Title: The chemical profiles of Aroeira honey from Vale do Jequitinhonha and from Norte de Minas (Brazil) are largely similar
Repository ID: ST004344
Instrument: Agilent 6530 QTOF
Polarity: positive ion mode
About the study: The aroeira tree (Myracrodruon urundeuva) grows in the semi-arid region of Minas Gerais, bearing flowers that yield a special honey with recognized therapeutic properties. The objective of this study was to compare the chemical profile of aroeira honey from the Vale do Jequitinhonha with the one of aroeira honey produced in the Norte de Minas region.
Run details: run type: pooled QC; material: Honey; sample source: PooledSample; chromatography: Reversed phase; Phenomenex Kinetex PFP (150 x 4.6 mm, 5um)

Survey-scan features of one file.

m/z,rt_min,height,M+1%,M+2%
347.083,12.00,7.4e3,-,-
351.093,12.00,6.1e3,33,-
367.164,12.00,5.3e3,26,-
333.103,12.01,8.2e4,21,7
267.061,12.02,1.1e4,-,-
135.042,12.02,1.0e4,-,-
148.111,12.02,6.1e3,-,-
211.095,12.07,7.7e3,-,-
141.959,12.09,1.6e4,-,-
203.054,12.09,9.5e3,-,-
267.063,12.10,2.3e4,14,-
308.090,12.10,3.0e4,22,-
125.987,12.10,1.5e4,-,-
107.074,12.11,5.1e3,-,-
243.088,12.12,2.5e4,14,-
265.070,12.12,1.8e4,18,-
110.009,12.12,1.4e4,16,-
279.160,12.12,7.6e3,-,-
128.951,12.15,9.7e3,-,-
